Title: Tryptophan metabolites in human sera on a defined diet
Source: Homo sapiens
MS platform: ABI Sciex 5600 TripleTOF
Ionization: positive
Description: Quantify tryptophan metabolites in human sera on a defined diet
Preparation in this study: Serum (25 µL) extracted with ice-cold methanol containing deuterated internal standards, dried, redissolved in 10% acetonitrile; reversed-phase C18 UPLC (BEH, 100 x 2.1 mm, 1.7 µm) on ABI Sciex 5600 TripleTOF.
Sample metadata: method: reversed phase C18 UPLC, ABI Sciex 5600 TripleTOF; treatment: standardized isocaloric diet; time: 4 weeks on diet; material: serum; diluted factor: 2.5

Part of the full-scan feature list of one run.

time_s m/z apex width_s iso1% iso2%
720 355.150 3.0e2 21 - -
720 459.311 2.9e2 18 - -
720 453.263 2.8e2 11 - -
720 229.224 2.8e2 21 - -
720 367.257 2.5e2 28 - -
720 439.280 2.4e2 18 - -
720 339.308 2.3e2 14 - -
720 338.307 2.3e2 14 - -
720 333.252 2.1e2 14 - -
720 363.219 2.0e2 55 - -
720 258.124 1.5e2 18 - -
720 269.205 1.4e2 18 - -
720 187.167 1.2e2 14 - -
722 433.293 6.9e2 16 - -
722 278.278 2.8e2 9 - -
722 335.221 2.3e2 23 - -
722 149.147 1.5e2 14 - -
722 187.078 1.1e2 57 - -
722 295.222 1.1e2 32 - -
722 337.204 9.1e1 37 - -
722 188.147 8.4e1 18 - -
725 381.235 5.2e2 12 - -
725 341.279 5.2e2 18 - -
725 225.172 2.9e2 12 - -
725 213.132 2.8e2 9 - -
725 427.275 2.5e2 18 - -
725 153.106 2.4e2 14 - -
725 179.124 2.3e2 18 - -
725 123.091 1.7e2 57 - -
725 377.278 1.4e2 14 - -
725 147.130 1.2e2 14 - -
727 121.112 7.5e2 9 - -
727 167.123 3.4e2 18 - -
727 351.218 2.6e2 30 - -
727 267.187 2.0e2 30 - -
727 94.072 1.1e2 23 - -
729 98.969 7.8e2 18 - -
729 100.965 7.8e2 14 - -
729 312.288 7.0e2 25 - -
729 260.196 6.8e2 9 - -
729 124.098 6.6e2 23 - -
729 413.253 6.3e2 23 - -
729 205.108 5.8e2 11 - -
729 371.144 5.7e2 14 - -
729 99.977 5.6e2 14 - -
729 305.192 5.2e2 92 - -
729 173.096 5.2e2 30 - -
729 332.256 4.9e2 37 - -
729 241.206 4.8e2 14 - -
729 143.972 4.6e2 14 - -
729 395.247 4.3e2 21 - -
729 301.179 4.2e2 18 - -
729 239.115 4.2e2 23 - -
729 149.110 4.1e2 16 - -
729 108.089 3.9e2 23 - -
729 115.973 3.9e2 39 - -
729 157.100 3.9e2 21 - -
729 397.352 3.8e2 14 - -
729 343.823 3.8e2 9 - -
729 114.101 3.8e2 30 - -
729 393.340 3.8e2 32 - -
729 136.124 3.6e2 18 - -
729 159.978 3.4e2 12 - -
729 140.081 3.4e2 21 - -
729 188.074 3.3e2 14 - -
729 351.269 3.3e2 21 - -
729 130.062 3.2e2 41 - -
729 397.231 3.2e2 25 - -
729 266.206 3.1e2 14 - -
729 193.142 3.0e2 23 - -
729 249.138 3.0e2 18 - -
729 242.310 3.0e2 14 - -
729 141.971 2.9e2 30 - -
729 293.205 2.8e2 53 - -
729 127.052 2.7e2 11 - -
729 95.093 2.4e2 21 - -
729 291.187 2.3e2 32 - -
729 97.961 2.0e2 23 - -
729 321.204 1.9e2 60 - -
729 195.121 1.9e2 57 - -
729 142.980 1.3e2 32 - -
729 81.076 1.1e2 41 - -
731 369.230 6.7e2 16 - -
731 56.053 6.0e2 23 - -
731 372.231 2.0e2 18 - -
731 84.003 1.6e2 46 - -
731 370.804 1.1e2 23 - -
734 217.127 7.9e2 28 - -
734 251.192 7.0e2 14 - -
734 283.223 6.4e2 16 - -
734 241.279 4.9e2 14 - -
734 118.096 4.8e2 25 - -
734 84.965 4.7e2 16 - -
734 183.155 3.4e2 16 - -
736 297.201 7.1e2 25 - -
736 381.327 5.1e2 16 - -
736 249.174 2.1e2 16 - -
736 327.259 1.6e2 25 - -
736 487.352 1.4e2 11 - -
736 199.190 1.3e2 39 - -
738 467.280 5.5e2 14 - -
738 91.061 2.4e2 21 - -
738 151.125 1.6e2 25 - -
741 395.372 6.4e2 9 - -
741 442.389 3.9e2 11 - -
741 308.255 2.3e2 55 - -
743 491.376 4.5e2 16 - -
743 299.217 3.7e2 12 - -
743 276.262 1.1e2 14 - -
745 455.362 6.1e2 7 - -
745 373.317 5.8e2 14 - -
745 335.276 5.8e2 48 - -
745 171.118 5.2e2 11 - -
745 331.249 3.5e2 9 - -
745 215.150 3.3e2 14 - -
745 313.290 1.7e2 14 - -
745 401.260 1.4e2 25 - -
748 213.169 6.4e2 9 - -
748 237.174 4.3e2 14 - -
748 448.348 3.3e2 21 - -
748 401.296 2.8e2 11 - -
748 445.330 2.4e2 18 - -
750 207.195 5.7e2 9 - -
750 355.302 4.7e2 30 - -
750 189.183 4.6e2 9 - -
750 349.235 2.7e2 23 - -
750 412.329 2.1e2 11 - -
750 300.324 2.1e2 11 - -
750 489.363 2.0e2 9 - -
750 234.116 1.7e2 62 - -
750 345.184 1.7e2 11 - -
750 169.139 1.4e2 14 - -
750 252.188 1.4e2 39 - -
750 315.212 1.3e2 16 - -
750 233.177 1.3e2 23 - -
750 239.263 1.1e2 21 - -
750 366.247 1.1e2 14 - -
752 457.332 8.4e2 14 - -
752 483.351 6.5e2 11 - -
752 437.265 6.0e2 18 - -
752 226.205 4.7e2 14 - -
752 273.251 4.0e2 9 - -
752 491.280 4.0e2 16 - -
752 269.276 2.0e2 37 - -
752 263.191 1.7e2 44 - -
752 251.209 1.1e2 21 - -
754 434.369 5.1e2 18 - -
754 492.374 5.0e2 23 - -
754 267.224 3.9e2 14 - -
754 395.250 2.4e2 18 - -
754 376.287 2.3e2 30 - -
754 499.348 2.2e2 14 - -
754 354.302 2.0e2 9 - -
754 395.286 1.9e2 11 - -
754 293.242 1.5e2 16 - -
754 368.228 1.5e2 21 - -
754 327.115 1.0e2 85 - -
757 281.203 8.7e2 11 - -
757 241.206 5.1e2 9 - -
757 352.251 3.8e2 9 - -
757 383.339 3.6e2 12 - -
757 322.272 2.0e2 14 - -
757 147.130 1.9e2 25 - -
757 253.207 1.9e2 67 - -
757 293.168 1.2e2 25 - -
757 309.202 1.2e2 39 - -
757 267.189 1.1e2 14 - -
757 278.237 1.1e2 14 - -
759 381.271 5.6e2 9 - -
759 315.251 3.7e2 25 - -
759 223.191 3.0e2 32 - -
759 405.346 2.8e2 11 - -
759 237.209 2.3e2 21 - -
759 273.195 1.9e2 14 - -
759 297.290 1.6e2 25 - -
759 299.177 1.6e2 21 - -
759 336.168 1.5e2 46 - -
759 291.226 1.4e2 11 - -
759 419.362 1.1e2 21 - -
761 254.239 7.4e2 16 - -
761 319.225 6.3e2 14 - -
761 251.027 6.3e2 7 - -
761 409.389 6.2e2 14 - -
761 333.243 5.3e2 16 - -
761 491.362 5.1e2 14 - -
761 253.024 4.1e2 7 - -
761 331.041 4.0e2 7 - -
761 481.297 3.7e2 18 - -
761 333.206 3.1e2 21 - -
761 213.133 1.2e2 21 - -
764 449.387 6.4e2 12 - -
764 337.290 4.6e2 37 - -
764 328.284 3.2e2 21 - -
764 324.326 2.7e2 14 - -
764 335.220 2.3e2 25 - -
764 307.186 2.2e2 21 - -
764 364.324 2.2e2 28 - -
764 362.309 2.0e2 14 - -
764 377.784 1.5e2 60 - -
764 355.147 1.4e2 16 - -
764 175.166 1.4e2 21 - -
766 262.281 8.3e2 12 - -
766 271.220 8.0e2 16 - -
766 53.016 3.9e2 46 - -
766 451.282 3.2e2 21 - -
766 351.825 1.9e2 25 - -
768 261.157 1.8e2 18 - -
771 466.349 3.0e2 14 - -
771 212.187 2.9e2 21 - -
771 181.104 2.2e2 18 - -
771 277.245 2.1e2 34 - -
771 181.140 1.6e2 30 - -
771 221.139 1.1e2 34 - -
773 439.378 7.3e2 9 - -
773 484.314 6.5e2 14 - -
773 189.131 3.1e2 16 - -
773 252.258 2.6e2 18 - -
773 371.359 2.5e2 28 - -
773 453.422 2.3e2 16 - -
773 279.261 2.2e2 28 - -
775 495.314 8.4e2 9 - -
775 425.336 5.1e2 11 - -
775 455.318 5.1e2 9 - -
775 383.334 4.8e2 9 - -
775 484.356 4.0e2 9 - -
775 396.286 3.3e2 14 - -
775 350.331 3.3e2 21 - -
775 325.283 2.8e2 16 - -
775 296.217 2.8e2 23 - -
775 280.295 2.7e2 30 - -
775 409.267 2.7e2 39 - -
775 352.256 2.4e2 9 - -
775 345.185 2.2e2 18 - -
775 281.277 2.1e2 23 - -
775 473.333 2.0e2 14 - -
775 424.824 1.8e2 21 - -
775 421.311 1.6e2 30 - -
777 184.092 6.6e2 28 - -
777 344.284 6.5e2 9 - -
777 250.205 4.2e2 11 - -
777 351.255 3.2e2 32 - -
777 269.205 2.7e2 37 - -
777 337.205 2.2e2 69 - -
777 370.801 2.2e2 37 - -
777 276.262 2.0e2 46 - -
777 479.384 1.7e2 18 - -
777 222.170 1.5e2 21 - -
777 237.132 1.3e2 25 - -
777 484.410 1.3e2 16 - -
777 407.319 1.3e2 16 - -
777 323.221 1.2e2 37 - -
780 339.304 6.6e2 18 - -
780 357.845 5.6e2 46 - -
780 463.400 3.0e2 18 - -
780 371.143 1.4e2 55 - -
780 186.168 1.3e2 32 - -
780 397.802 1.0e2 18 - -
782 465.302 8.3e2 16 - -
782 195.157 7.1e2 12 - -
782 227.187 6.7e2 7 - -
782 361.239 5.4e2 9 - -
782 221.212 3.7e2 14 - -
782 448.342 2.7e2 25 - -
782 464.401 1.9e2 23 - -
784 459.342 8.1e2 14 - -
784 159.153 6.1e2 16 - -
784 209.211 4.7e2 9 - -
784 295.222 3.4e2 25 - -
784 135.092 3.1e2 11 - -
787 404.321 5.0e2 21 - -
787 290.241 4.7e2 16 - -
787 485.366 4.3e2 16 - -
787 393.340 3.3e2 16 - -
787 365.272 2.5e2 14 - -
787 368.227 2.0e2 37 - -
787 313.273 1.6e2 23 - -
787 354.302 1.5e2 14 - -
787 363.256 1.3e2 16 - -
789 335.258 4.7e2 14 - -
789 444.849 4.0e2 14 - -
789 227.224 3.9e2 14 - -
789 80.055 3.8e2 39 - -
789 436.334 3.8e2 21 - -
789 153.141 3.5e2 16 - -
789 427.305 3.5e2 12 - -
789 466.865 2.9e2 16 95 -
789 371.362 2.8e2 41 - -
789 255.278 2.4e2 21 - -
789 69.049 2.0e2 120 - -
789 135.129 2.0e2 67 - -
789 321.244 1.8e2 14 - -
789 491.859 1.8e2 16 - -
789 404.834 1.5e2 18 - -
789 123.092 1.2e2 25 - -
791 279.224 5.1e2 7 - -
791 237.172 5.1e2 11 - -
791 291.189 5.0e2 25 - -
791 392.302 5.0e2 9 28 -
791 285.236 4.9e2 11 - -
791 108.089 4.3e2 39 - -
791 421.270 4.3e2 9 - -
791 282.273 4.0e2 14 - -
791 199.189 3.1e2 14 - -
791 255.185 2.9e2 30 - -
791 363.222 2.7e2 21 - -
791 341.130 2.1e2 14 - -
791 207.196 2.1e2 28 - -
791 95.093 2.1e2 39 - -
791 123.127 1.3e2 9 - -
794 359.263 8.4e2 14 38 -
794 369.278 7.6e2 14 - -
794 325.235 6.9e2 11 - -
794 411.818 6.6e2 37 - -
794 219.197 6.5e2 9 - -
794 403.797 5.6e2 9 - -
794 412.824 4.8e2 37 - -
794 458.343 4.8e2 7 - -
794 384.369 4.5e2 14 - -
794 447.831 3.6e2 11 - -
794 409.803 3.1e2 57 - -
794 410.810 2.8e2 41 - -
794 277.210 2.2e2 16 - -
794 364.329 2.0e2 14 - -
794 356.335 1.7e2 28 - -
794 398.807 1.6e2 87 - -
794 225.209 1.5e2 30 - -
796 213.170 5.8e2 9 - -
796 309.239 3.5e2 16 - -
796 300.325 3.2e2 7 - -
796 300.177 1.6e2 25 - -
796 239.262 9.5e1 21 - -
798 396.316 1.8e2 32 - -
798 272.295 1.7e2 18 - -
798 401.304 1.4e2 23 - -
800 221.176 6.9e2 14 - -
800 334.272 6.8e2 18 - -
800 243.237 6.2e2 9 - -
800 450.348 6.0e2 14 - -
800 271.292 4.7e2 14 - -
800 483.319 4.1e2 25 - -
800 255.224 4.0e2 23 - -
800 367.339 3.5e2 39 - -
800 365.233 3.5e2 14 - -
800 498.403 3.4e2 23 - -
800 349.229 3.2e2 37 - -
800 153.105 2.6e2 57 - -
800 210.131 1.7e2 25 - -
800 251.226 1.5e2 51 - -
800 419.293 1.3e2 21 - -
803 423.284 7.9e2 34 - -
803 296.327 6.5e2 16 32 -
803 445.418 5.3e2 30 - -
803 480.365 4.3e2 60 - -
803 476.857 4.2e2 16 - -
803 481.368 3.7e2 21 - -
803 307.222 3.4e2 34 - -
803 431.438 3.1e2 12 - -
803 479.389 2.5e2 30 - -
803 493.369 2.4e2 39 - -
803 418.294 2.3e2 18 - -
803 420.366 1.8e2 25 - -
803 321.238 1.8e2 16 - -
803 465.854 1.8e2 21 - -
803 338.377 1.7e2 32 - -
803 369.233 1.4e2 32 - -
803 241.277 1.2e2 28 - -
805 473.874 7.8e2 16 54 -
805 418.337 7.4e2 11 - -
805 155.120 7.4e2 14 - -
805 281.202 6.5e2 9 - -
805 465.359 6.4e2 18 36 -
805 495.889 6.0e2 12 - -
805 212.186 4.0e2 12 - -
805 188.146 3.8e2 21 - -
805 487.878 3.3e2 18 - -
805 443.845 3.2e2 21 - -
805 200.184 2.8e2 34 - -
805 297.238 1.9e2 14 - -
805 444.352 1.8e2 21 - -
805 378.367 1.4e2 44 - -
807 310.233 6.3e2 16 - -
807 483.349 5.9e2 12 - -
807 447.399 4.1e2 18 - -
807 165.129 3.7e2 14 - -
807 399.814 3.7e2 18 - -
807 403.823 3.3e2 21 39 -
807 399.308 3.3e2 41 - -
807 299.326 3.2e2 25 - -
807 449.338 3.1e2 16 - -
807 283.292 2.8e2 12 - -
807 396.282 2.2e2 11 - -
807 255.259 2.1e2 23 - -
807 405.308 1.1e2 18 - -
810 407.826 8.3e2 9 60 -
810 429.843 8.2e2 9 - -
810 331.299 6.3e2 14 - -
810 377.296 6.2e2 9 - -
810 437.302 5.7e2 16 - -
810 367.252 5.4e2 21 - -
810 383.342 4.9e2 41 - -
